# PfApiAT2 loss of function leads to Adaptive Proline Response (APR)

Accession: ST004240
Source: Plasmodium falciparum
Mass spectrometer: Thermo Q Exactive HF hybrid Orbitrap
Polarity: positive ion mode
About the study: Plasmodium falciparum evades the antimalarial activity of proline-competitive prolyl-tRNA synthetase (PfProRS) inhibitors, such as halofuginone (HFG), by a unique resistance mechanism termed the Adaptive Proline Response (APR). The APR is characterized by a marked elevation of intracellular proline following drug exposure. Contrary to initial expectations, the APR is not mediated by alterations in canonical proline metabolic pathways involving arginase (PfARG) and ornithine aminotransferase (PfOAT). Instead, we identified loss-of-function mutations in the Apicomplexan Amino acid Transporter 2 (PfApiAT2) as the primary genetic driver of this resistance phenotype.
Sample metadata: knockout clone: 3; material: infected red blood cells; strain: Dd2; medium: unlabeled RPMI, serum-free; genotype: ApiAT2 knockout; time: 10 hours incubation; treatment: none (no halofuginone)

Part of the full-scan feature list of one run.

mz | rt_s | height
228.037 | 670 | 4.7e5
214.099 | 670 | 3.2e5
104.107 | 670 | 1.7e6
550.205 | 670 | 1.6e6
268.025 | 671 | 4.1e5
185.070 | 671 | 1.4e6
186.230 | 671 | 3.2e5
159.969 | 672 | 6.5e5
283.997 | 672 | 6.4e5
211.033 | 672 | 5.0e5
302.565 | 672 | 3.4e5
86.096 | 672 | 3.1e5
222.029 | 672 | 1.1e6
203.047 | 672 | 5.2e5
294.579 | 672 | 4.7e5
72.081 | 672 | 1.6e6
313.556 | 673 | 2.8e5
184.065 | 673 | 2.7e6
484.276 | 673 | 1.5e6
405.094 | 673 | 3.6e5
389.121 | 673 | 3.5e6
572.186 | 673 | 1.1e6
146.982 | 673 | 6.9e5
184.089 | 674 | 4.6e5
286.036 | 674 | 3.2e5
86.096 | 676 | 2.9e5
186.213 | 676 | 4.1e5
146.160 | 676 | 3.9e5
214.099 | 677 | 2.9e5
102.128 | 678 | 1.8e6
72.081 | 678 | 1.5e6
159.030 | 678 | 5.4e5
298.187 | 678 | 2.9e5
72.081 | 680 | 1.6e6
186.212 | 680 | 4.5e5
146.159 | 681 | 4.9e5
214.081 | 681 | 3.1e5
186.213 | 681 | 5.1e5
214.100 | 682 | 2.7e5
102.128 | 684 | 2.0e6
112.112 | 685 | 1.2e6
189.150 | 685 | 3.1e5
184.065 | 685 | 1.0e6
186.214 | 685 | 4.8e5
184.066 | 685 | 9.1e5
130.086 | 686 | 1.5e6
112.112 | 687 | 1.3e6
214.100 | 687 | 3.2e5
161.165 | 688 | 5.3e5
190.157 | 688 | 4.3e5
72.081 | 689 | 1.7e6
75.100 | 689 | 1.1e6
214.647 | 689 | 6.7e5
146.159 | 689 | 3.5e5
214.099 | 689 | 2.8e5
112.112 | 690 | 1.2e6
102.128 | 691 | 2.1e6
144.982 | 691 | 9.5e5
120.102 | 691 | 8.5e5
124.087 | 691 | 7.8e5
239.106 | 691 | 6.1e5
230.140 | 691 | 4.5e5
122.073 | 691 | 4.5e5
187.218 | 691 | 3.1e5
105.110 | 691 | 3.9e6
182.985 | 691 | 3.3e6
86.096 | 691 | 2.3e6
174.957 | 691 | 2.3e6
117.102 | 691 | 1.2e6
111.020 | 691 | 8.8e5
152.070 | 691 | 8.0e5
150.112 | 691 | 8.0e5
523.855 | 691 | 7.6e5
90.091 | 691 | 6.9e5
83.060 | 691 | 6.8e5
80.948 | 691 | 6.0e5
186.213 | 691 | 5.9e5
140.082 | 691 | 4.5e5
149.940 | 691 | 4.4e5
143.997 | 691 | 4.4e5
106.086 | 691 | 4.3e5
482.828 | 691 | 4.3e5
102.092 | 691 | 4.2e5
178.949 | 691 | 3.9e5
166.086 | 691 | 3.6e5
261.130 | 691 | 3.4e5
125.071 | 691 | 3.2e5
124.070 | 691 | 3.1e5
132.102 | 691 | 2.9e5
111.055 | 691 | 2.9e5
103.087 | 691 | 2.8e5
162.112 | 691 | 2.8e5
146.117 | 691 | 2.8e5
115.087 | 691 | 2.7e5
143.959 | 691 | 3.2e6
181.988 | 691 | 2.9e6
146.980 | 691 | 2.8e6
158.972 | 691 | 1.9e6
159.969 | 691 | 1.9e6
172.956 | 691 | 1.7e6
186.981 | 691 | 1.7e6
161.969 | 691 | 1.7e6
139.988 | 691 | 1.7e6
130.933 | 691 | 1.6e6
140.996 | 691 | 1.6e6
125.986 | 691 | 1.4e6
171.959 | 691 | 1.4e6
133.930 | 691 | 1.4e6
145.954 | 691 | 1.3e6
131.930 | 691 | 1.3e6
500.839 | 691 | 1.1e6
121.966 | 691 | 9.8e5
113.964 | 691 | 7.5e5
176.953 | 691 | 6.7e5
142.991 | 691 | 6.0e5
163.965 | 691 | 6.0e5
115.964 | 691 | 5.6e5
84.960 | 691 | 5.4e5
132.930 | 691 | 5.0e5
123.964 | 691 | 4.9e5
114.957 | 691 | 4.5e5
173.956 | 691 | 4.5e5
98.014 | 691 | 4.5e5
73.076 | 691 | 4.4e5
135.925 | 691 | 3.7e5
151.941 | 691 | 3.7e5
105.954 | 691 | 3.6e5
174.953 | 691 | 3.4e5
139.963 | 691 | 3.4e5
133.927 | 691 | 3.3e5
116.972 | 691 | 3.2e5
148.943 | 691 | 3.1e5
113.071 | 691 | 3.0e5
226.012 | 691 | 2.9e5
131.081 | 691 | 2.8e5
214.099 | 692 | 2.8e5
186.213 | 693 | 5.8e5
72.081 | 693 | 1.3e6
184.067 | 693 | 4.0e5
86.096 | 694 | 8.2e5
149.023 | 694 | 3.2e5
129.139 | 695 | 3.8e6
72.081 | 695 | 1.3e6
146.159 | 695 | 3.1e5
86.096 | 696 | 8.2e5
133.930 | 696 | 5.7e5
176.953 | 696 | 2.8e5
252.163 | 697 | 1.4e6
179.630 | 698 | 3.0e6
252.664 | 698 | 3.7e5
133.930 | 698 | 5.4e5
86.096 | 699 | 8.1e5
122.073 | 699 | 3.0e5
129.139 | 700 | 3.7e6
124.087 | 700 | 4.9e5
187.218 | 701 | 3.0e5
112.112 | 701 | 1.4e6
186.213 | 701 | 6.0e5
489.114 | 701 | 5.5e5
146.159 | 701 | 4.5e5
146.159 | 701 | 3.1e5
102.128 | 701 | 1.9e6
124.087 | 701 | 4.7e5
229.154 | 701 | 2.8e5
214.100 | 702 | 3.5e5
86.096 | 704 | 6.2e5
186.213 | 704 | 5.6e5
150.112 | 704 | 2.7e5
144.982 | 704 | 3.9e6
140.961 | 704 | 3.5e6
141.958 | 704 | 3.3e6
184.985 | 704 | 2.9e6
182.985 | 704 | 2.0e6
105.110 | 704 | 1.9e6
181.988 | 704 | 1.7e6
87.092 | 704 | 1.3e6
158.972 | 704 | 1.3e6
174.957 | 704 | 1.2e6
159.969 | 704 | 1.2e6
120.102 | 704 | 1.1e6
161.969 | 704 | 1.1e6
140.996 | 704 | 9.3e5
172.956 | 704 | 9.2e5
130.933 | 704 | 9.2e5
139.988 | 704 | 8.8e5
145.954 | 704 | 8.8e5
133.930 | 704 | 8.0e5
171.959 | 704 | 7.5e5
121.966 | 704 | 7.3e5
131.930 | 704 | 7.1e5
500.838 | 704 | 6.7e5
117.102 | 704 | 6.7e5
80.948 | 704 | 5.0e5
176.952 | 704 | 4.9e5
113.964 | 704 | 4.4e5
99.512 | 704 | 4.0e5
163.965 | 704 | 3.8e5
523.854 | 704 | 3.5e5
132.930 | 704 | 3.4e5
123.964 | 704 | 3.2e5
115.964 | 704 | 3.2e5
114.956 | 704 | 3.1e5
518.849 | 704 | 2.9e5
116.972 | 704 | 2.9e5
149.940 | 704 | 2.9e5
73.076 | 704 | 2.9e5
122.073 | 704 | 5.1e5
152.070 | 704 | 5.1e5
90.091 | 704 | 4.2e5
102.091 | 704 | 2.8e5
124.087 | 705 | 5.1e5
187.218 | 706 | 2.8e5
102.128 | 707 | 2.0e6
72.081 | 707 | 1.5e6
112.112 | 707 | 1.2e6
124.087 | 707 | 5.1e5
146.160 | 708 | 4.6e5
75.100 | 708 | 1.2e6
125.986 | 709 | 1.1e6
146.159 | 709 | 4.2e5
72.081 | 709 | 1.5e6
75.100 | 710 | 1.2e6
125.986 | 710 | 9.8e5
112.112 | 710 | 1.1e6
187.218 | 710 | 2.7e5
140.961 | 712 | 3.5e6
144.982 | 712 | 3.4e6
118.086 | 712 | 3.0e6
141.958 | 712 | 2.9e6
184.986 | 712 | 2.8e6
181.988 | 712 | 2.2e6
182.985 | 712 | 2.0e6
174.957 | 712 | 1.2e6
158.972 | 712 | 1.2e6
159.969 | 712 | 1.1e6
139.988 | 712 | 1.1e6
120.102 | 712 | 1.0e6
186.981 | 712 | 1.0e6
161.969 | 712 | 1.0e6
140.996 | 712 | 9.7e5
86.096 | 712 | 9.5e5
172.956 | 712 | 9.1e5
130.933 | 712 | 9.1e5
87.092 | 712 | 9.1e5
500.839 | 712 | 8.2e5
117.102 | 712 | 7.5e5
171.959 | 712 | 7.3e5
133.930 | 712 | 7.3e5
145.954 | 712 | 7.1e5
131.930 | 712 | 6.4e5
152.070 | 712 | 5.6e5
124.087 | 712 | 5.4e5
121.966 | 712 | 5.2e5
122.073 | 712 | 5.0e5
523.855 | 712 | 4.6e5
150.112 | 712 | 4.5e5
142.991 | 712 | 4.1e5
163.965 | 712 | 3.8e5
141.983 | 712 | 3.8e5
113.964 | 712 | 3.6e5
482.828 | 712 | 3.1e5
518.849 | 712 | 3.0e5
115.964 | 712 | 3.0e5
541.865 | 712 | 2.9e5
132.102 | 712 | 2.9e5
80.948 | 712 | 2.8e5
72.081 | 713 | 1.4e6
102.128 | 714 | 2.0e6
118.086 | 714 | 1.5e6
186.213 | 714 | 6.1e5
187.219 | 714 | 3.0e5
112.112 | 714 | 1.2e6
118.065 | 714 | 7.2e5
102.128 | 715 | 1.9e6
187.219 | 715 | 2.8e5
185.630 | 716 | 1.7e6
75.100 | 716 | 1.2e6
370.252 | 716 | 8.5e5
102.128 | 717 | 1.9e6
186.214 | 717 | 5.7e5
72.081 | 717 | 1.5e6
146.159 | 718 | 4.0e5
186.213 | 718 | 6.0e5
102.128 | 718 | 1.7e6
214.100 | 719 | 3.6e5
102.128 | 719 | 1.9e6
118.086 | 719 | 1.3e6
214.079 | 719 | 3.6e5
146.159 | 719 | 4.0e5
72.081 | 720 | 1.4e6
186.213 | 720 | 5.8e5
112.112 | 721 | 1.3e6
344.065 | 721 | 3.3e5
112.051 | 721 | 2.8e5
72.081 | 721 | 1.4e6
473.119 | 721 | 1.3e6
146.159 | 721 | 3.8e5
186.232 | 722 | 4.9e5
187.218 | 722 | 2.7e5
140.961 | 722 | 1.5e6
144.982 | 722 | 1.2e6
143.959 | 722 | 8.5e5
161.969 | 722 | 4.9e5
140.996 | 722 | 3.8e5
145.954 | 722 | 3.2e5
214.099 | 722 | 2.9e5
118.086 | 723 | 1.8e6
184.986 | 723 | 1.1e6
181.988 | 723 | 8.4e5
146.980 | 723 | 5.2e5
158.972 | 723 | 5.1e5
186.981 | 723 | 4.2e5
86.097 | 723 | 3.2e5
139.988 | 723 | 3.2e5
112.051 | 723 | 2.8e5
87.092 | 723 | 2.8e5
102.128 | 723 | 2.1e6
214.098 | 724 | 3.0e5
75.100 | 725 | 1.2e6
186.213 | 725 | 5.5e5
124.087 | 726 | 3.7e5
72.081 | 727 | 1.3e6
112.112 | 727 | 9.0e5
187.218 | 727 | 2.7e5
118.086 | 728 | 1.3e6
104.107 | 728 | 1.9e6
140.961 | 728 | 4.4e5
181.988 | 729 | 2.8e5
72.081 | 729 | 1.3e6
75.100 | 729 | 1.1e6
184.986 | 729 | 3.7e5
118.086 | 729 | 1.2e6
84.960 | 730 | 4.4e5
112.112 | 730 | 9.9e5
72.081 | 731 | 1.3e6
186.214 | 731 | 5.2e5
102.128 | 731 | 2.0e6
118.086 | 731 | 1.4e6
84.960 | 731 | 4.5e5
124.087 | 731 | 4.4e5
186.213 | 733 | 5.7e5
187.218 | 733 | 2.9e5
72.081 | 734 | 1.2e6
146.160 | 734 | 3.4e5
118.086 | 734 | 1.2e6
72.081 | 735 | 1.3e6
75.100 | 735 | 1.2e6
146.160 | 735 | 3.3e5
187.218 | 735 | 2.8e5
72.081 | 736 | 1.3e6
72.081 | 738 | 1.2e6
186.213 | 738 | 5.7e5
214.079 | 739 | 3.8e5
131.118 | 739 | 2.7e5
146.159 | 739 | 3.6e5
72.081 | 739 | 1.3e6
102.128 | 740 | 1.9e6
75.100 | 740 | 1.2e6
146.159 | 740 | 3.3e5
102.128 | 741 | 1.7e6
118.086 | 741 | 1.2e6
118.086 | 745 | 1.3e6
187.218 | 745 | 2.8e5
118.086 | 747 | 1.2e6
75.100 | 747 | 1.2e6
112.112 | 747 | 9.2e5
214.099 | 748 | 3.5e5
102.128 | 749 | 1.8e6
146.159 | 749 | 3.6e5
72.081 | 750 | 1.3e6
186.213 | 750 | 5.3e5
186.213 | 751 | 5.8e5
102.128 | 752 | 1.7e6
124.087 | 752 | 3.5e5
129.139 | 753 | 4.0e6
118.086 | 753 | 1.3e6
72.081 | 753 | 1.1e6
102.128 | 754 | 1.9e6
125.986 | 754 | 1.1e6
112.112 | 754 | 1.0e6
118.065 | 754 | 6.9e5
187.219 | 754 | 3.1e5
75.100 | 754 | 1.2e6
72.081 | 754 | 1.2e6
72.081 | 755 | 1.2e6
129.139 | 757 | 3.8e6
118.086 | 758 | 1.2e6
124.087 | 758 | 3.9e5
129.139 | 759 | 4.0e6
186.213 | 759 | 5.5e5
187.218 | 759 | 2.7e5
118.065 | 759 | 6.4e5
84.960 | 759 | 4.5e5
143.997 | 759 | 3.6e5
100.112 | 759 | 2.9e5
118.086 | 760 | 1.3e6
83.060 | 760 | 3.1e5
104.107 | 760 | 3.8e6
140.961 | 760 | 6.1e5
184.986 | 760 | 5.5e5
